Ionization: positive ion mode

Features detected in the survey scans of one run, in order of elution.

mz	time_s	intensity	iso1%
136.030	954	1.1e1	-
576.557	955	4.8e1	-
630.598	955	3.8e1	-
498.516	955	2.5e1	-
686.661	955	2.4e1	-
102.136	955	1.8e1	-
336.334	955	9.1e0	-
647.633	955	2.9e1	-
660.643	955	2.8e1	-
587.534	955	2.1e1	-
570.593	955	2.1e1	-
484.491	955	2.0e1	-
585.523	955	1.6e1	-
588.549	956	3.2e1	-
537.533	956	2.7e1	-
115.974	956	1.0e1	-
590.575	956	5.8e1	53
564.557	956	5.6e1	-
688.669	956	3.1e1	-
658.624	956	2.9e1	-
551.538	956	2.6e1	-
525.531	956	2.5e1	-
575.546	956	1.9e1	-
669.608	956	1.8e1	-
665.693	956	1.7e1	-
584.611	956	1.7e1	-
495.482	956	1.5e1	-
713.671	956	1.2e1	-
101.513	956	1.0e1	-
562.532	957	4.0e1	-
549.522	957	1.7e1	-
110.022	957	1.6e1	-
507.272	957	1.1e1	-
486.503	957	1.0e1	-
550.541	957	5.5e1	-
618.603	957	4.7e1	-
568.590	958	5.1e1	-
642.597	958	3.0e1	-
611.618	958	2.1e1	-
568.579	958	4.6e1	-
510.507	958	3.5e1	-
637.660	958	2.5e1	-
482.460	958	2.0e1	-
684.657	958	1.8e1	-
559.488	958	1.8e1	-
657.597	958	1.6e1	-
413.289	958	1.5e1	-
928.257	958	1.4e1	-
170.105	958	1.3e1	-
215.142	958	1.1e1	-
662.654	959	4.2e1	-
698.676	959	1.8e1	-
640.579	959	1.5e1	-
149.032	959	1.1e1	-
236.176	959	1.0e1	-
500.518	959	9.1e0	-
622.634	959	5.2e1	-
143.965	959	5.1e1	-
577.561	959	2.6e1	-
684.640	959	2.0e1	-
732.759	959	1.1e1	-
674.673	960	2.8e1	-
649.654	960	2.8e1	-
704.721	960	2.4e1	-
627.570	960	1.5e1	-
175.153	960	9.8e0	-
554.571	960	4.6e1	-
610.635	960	4.6e1	-
588.556	960	3.5e1	-
675.680	960	2.0e1	-
413.273	960	1.8e1	-
105.963	960	1.2e1	-
275.282	961	5.7e1	-
621.612	961	5.2e1	-
638.658	961	4.3e1	-
256.162	961	3.6e1	-
574.544	961	3.3e1	-
643.613	961	2.5e1	-
661.670	961	2.3e1	-
410.250	961	2.0e1	-
582.598	961	5.0e1	-
200.172	961	4.9e1	-
636.645	961	4.6e1	-
593.589	961	3.9e1	-
616.594	961	3.5e1	-
146.986	961	2.9e1	-
633.613	961	2.7e1	-
532.493	961	2.4e1	-
670.634	961	2.3e1	-
506.478	961	1.9e1	-
509.485	961	1.5e1	-
676.677	962	3.1e1	-
688.670	962	3.0e1	-
647.645	962	2.8e1	-
157.085	962	1.4e1	-
510.513	962	3.0e1	-
110.025	962	1.9e1	-
634.637	963	5.3e1	-
524.527	963	4.6e1	-
680.713	963	3.0e1	-
607.601	963	2.8e1	-
141.991	963	2.6e1	-
145.961	963	2.1e1	-
573.526	963	1.8e1	-
124.092	963	1.1e1	-
554.574	964	5.2e1	-
243.893	964	3.8e1	-
581.597	964	3.4e1	-
508.488	964	2.8e1	-
496.481	964	2.1e1	-
142.994	964	1.6e1	-
101.510	964	1.3e1	-
725.673	964	8.1e0	-
538.536	964	5.0e1	-
535.508	964	2.2e1	-
587.535	964	1.9e1	-
730.725	964	1.1e1	-
602.583	965	3.7e1	-
186.988	965	2.2e1	-
687.646	965	1.4e1	-
590.568	965	5.4e1	-
688.685	965	2.7e1	-
512.521	965	2.7e1	-
686.664	965	2.4e1	-
639.654	965	2.4e1	-
628.575	965	2.1e1	-
561.521	965	2.1e1	-
671.634	965	1.3e1	-
101.014	965	1.2e1	-
654.694	965	1.2e1	-
650.659	966	4.8e1	-
618.601	966	4.1e1	-
595.609	966	2.9e1	-
655.586	966	1.6e1	-
722.741	966	1.4e1	-
622.629	966	5.7e1	48
596.624	966	4.9e1	-
616.585	966	4.2e1	-
548.525	966	3.1e1	-
284.919	966	1.3e1	-
110.020	966	1.2e1	-
115.970	966	1.2e1	-
466.446	966	1.1e1	-
769.715	966	8.1e0	-
582.605	967	4.7e1	-
678.698	967	3.0e1	-
549.523	967	2.5e1	-
523.506	967	2.3e1	-
698.655	967	1.6e1	-
552.556	967	5.9e1	-
661.639	967	2.9e1	-
537.517	967	2.7e1	-
624.642	968	4.5e1	-
536.519	968	4.3e1	-
646.641	968	3.2e1	-
555.580	968	2.2e1	-
391.289	968	1.5e1	-
700.708	968	1.3e1	-
146.987	968	3.8e1	-
540.564	968	3.7e1	-
539.547	968	3.2e1	-
702.691	968	2.4e1	-
740.691	968	1.3e1	-
732.748	968	1.2e1	-
604.588	969	5.9e1	53
576.553	969	4.6e1	-
648.645	969	4.5e1	-
658.628	969	3.2e1	-
589.556	969	2.0e1	-
559.509	969	1.6e1	-
571.475	969	1.6e1	-
170.109	969	1.6e1	-
355.297	969	1.1e1	-
660.660	969	4.0e1	-
565.564	969	3.2e1	-
553.559	969	2.7e1	-
611.647	969	2.1e1	-
484.487	969	1.9e1	-
632.624	970	4.4e1	-
251.204	970	3.6e1	-
406.332	970	2.4e1	-
250.185	970	5.3e1	-
671.645	970	4.5e1	-
228.202	970	3.9e1	-
644.620	970	3.1e1	-
673.644	970	2.0e1	-
143.969	971	3.3e1	-
510.511	971	2.5e1	-
141.984	971	2.5e1	-
561.514	971	1.9e1	-
631.610	971	1.9e1	-
498.501	971	1.7e1	-
574.538	971	2.8e1	-
570.589	971	2.7e1	-
629.577	971	2.6e1	-
736.776	971	1.2e1	-
651.671	972	2.6e1	-
535.509	972	2.1e1	-
704.711	972	2.0e1	-
742.710	972	1.5e1	-
614.568	972	3.4e1	-
619.610	972	2.9e1	-
141.962	972	2.9e1	-
691.691	972	2.1e1	-
505.458	972	9.2e0	-
554.565	973	4.5e1	-
607.607	973	3.7e1	-
633.624	973	2.7e1	-
103.961	973	2.6e1	-
527.552	973	1.7e1	-
582.604	973	5.1e1	-
662.662	973	4.2e1	-
660.642	973	3.3e1	-
243.890	973	2.9e1	-
603.564	973	2.9e1	-
520.496	973	2.8e1	-
595.609	973	2.8e1	-
547.512	973	1.9e1	-
105.959	973	1.5e1	-
639.549	973	1.2e1	-
634.629	974	5.4e1	-
182.197	974	3.0e1	-
182.972	974	2.8e1	-
601.534	974	2.1e1	-
113.019	974	1.6e1	-
487.368	974	1.1e1	-
638.659	974	3.4e1	-
642.600	974	2.7e1	-
637.653	974	2.1e1	-
696.668	974	1.9e1	-
136.026	974	1.6e1	-
717.692	974	1.0e1	-
650.653	975	4.4e1	-
602.561	975	3.5e1	-
704.703	975	2.6e1	-
657.627	975	2.0e1	-
732.732	975	1.8e1	-
628.210	975	5.6e1	-
610.625	975	4.2e1	-
406.337	975	2.6e1	-
663.663	975	2.5e1	-
223.996	975	2.0e1	-
533.495	975	1.5e1	-
746.719	975	9.4e0	-
562.528	976	4.5e1	-
568.580	976	4.2e1	-
556.582	976	2.4e1	-
728.696	976	1.7e1	-
570.477	976	2.3e1	-
145.963	976	1.7e1	-
928.250	976	1.1e1	-
449.385	976	1.0e1	-
138.983	976	9.1e0	-
579.568	977	3.5e1	-
623.632	977	3.1e1	-
649.654	977	2.9e1	-
673.638	977	2.5e1	-
525.539	977	2.1e1	-
700.686	977	1.8e1	-
124.089	977	1.1e1	-
568.589	977	5.3e1	-
567.575	977	3.0e1	-
676.684	977	2.7e1	-
482.459	977	1.8e1	-
102.096	977	1.8e1	-
526.432	977	1.5e1	-
760.714	977	1.2e1	-
578.572	978	5.6e1	-
632.610	978	5.2e1	-
590.577	978	4.4e1	-
570.613	978	1.9e1	-
542.559	978	1.8e1	-
149.034	978	1.4e1	-
548.526	978	3.5e1	-
588.557	978	3.2e1	-
310.324	978	2.1e1	-
535.495	978	2.0e1	-
112.521	979	8.1e0	-
620.614	979	5.4e1	-
550.546	979	5.3e1	-
146.984	979	3.6e1	-
715.206	979	1.8e1	-
538.544	980	4.8e1	-
616.586	980	4.3e1	-
591.576	980	3.5e1	-
536.528	980	3.3e1	-
565.557	980	2.9e1	-
651.643	980	2.8e1	-
182.199	980	2.4e1	-
663.642	980	2.2e1	-
528.544	980	1.7e1	-
259.160	980	1.1e1	-
605.582	980	4.1e1	-
603.572	980	3.7e1	-
534.511	980	2.9e1	-
617.578	980	2.6e1	-
339.346	980	2.0e1	-
927.251	980	1.8e1	-
509.483	980	1.7e1	-
671.644	980	1.4e1	-
610.185	981	3.9e1	-
146.987	981	3.8e1	-
628.591	981	2.6e1	-
537.531	981	2.4e1	-
657.596	981	2.1e1	-
570.592	981	1.9e1	-
685.644	981	1.8e1	-
564.555	982	5.2e1	-
413.297	982	1.8e1	-
492.455	982	1.4e1	-
550.537	982	4.5e1	-
593.581	982	3.7e1	-
601.549	982	2.5e1	-
217.118	982	1.8e1	-
472.495	982	9.8e0	-
540.554	983	3.4e1	-
141.971	983	3.2e1	-
111.526	983	2.0e1	-
686.653	983	1.8e1	-
284.301	983	9.1e0	-
566.568	983	5.2e1	-
102.129	983	3.7e1	-
644.621	983	3.6e1	-
184.991	983	3.6e1	-
617.592	983	3.3e1	-
698.674	983	1.6e1	-
470.485	983	1.1e1	-
634.639	984	4.2e1	-
645.602	984	2.3e1	-
498.509	984	1.9e1	-
629.597	984	1.9e1	-
572.488	984	1.5e1	-
927.237	984	1.4e1	-
594.600	984	5.5e1	-
632.622	984	4.4e1	-
643.303	984	3.5e1	-
563.540	984	3.4e1	-
567.581	984	3.1e1	-
215.142	984	1.9e1	-
102.077	984	1.3e1	-
554.578	985	4.3e1	-
534.501	985	2.5e1	-
136.024	985	1.5e1	-
514.522	985	1.5e1	-
482.470	985	1.5e1	-
625.552	985	1.0e1	-
606.603	985	5.4e1	-
103.960	985	2.1e1	-
558.497	985	1.7e1	-
223.990	985	1.4e1	-
637.314	985	1.2e1	-
536.516	986	3.6e1	-
700.651	986	2.5e1	-
243.892	986	2.1e1	-
690.673	986	1.9e1	-
684.621	986	1.5e1	-
687.684	986	1.2e1	-
157.082	986	8.7e0	-
636.654	986	4.5e1	-
577.540	986	4.0e1	-
649.650	986	3.3e1	-
591.557	986	3.3e1	-
619.615	986	3.2e1	-
676.692	986	2.5e1	-
532.502	986	1.8e1	-
505.467	986	1.0e1	-
648.642	987	3.7e1	-
593.585	987	3.0e1	-
657.604	987	2.3e1	-
651.659	987	2.2e1	-
611.193	987	4.5e1	-
648.661	987	4.3e1	-
590.569	987	4.3e1	-
581.591	987	2.4e1	-
659.617	988	2.4e1	-
556.585	988	1.9e1	-
519.481	988	1.3e1	-
414.271	988	1.0e1	-
592.584	988	4.9e1	-
510.515	988	2.8e1	-
603.569	988	2.6e1	-
139.994	988	2.5e1	-
339.355	988	1.7e1	-
217.111	988	1.7e1	-
182.969	988	1.7e1	-
170.101	988	1.6e1	-
480.457	988	1.5e1	-
142.103	988	1.3e1	-
632.619	989	4.8e1	-
578.571	989	4.7e1	-
622.635	989	3.7e1	-
623.644	989	3.2e1	-
273.175	989	3.1e1	-
546.521	989	2.2e1	-
171.154	989	1.5e1	-
758.745	989	1.3e1	-
511.504	989	1.3e1	-
336.337	989	1.1e1	-
634.630	989	5.2e1	-
610.633	989	3.7e1	-
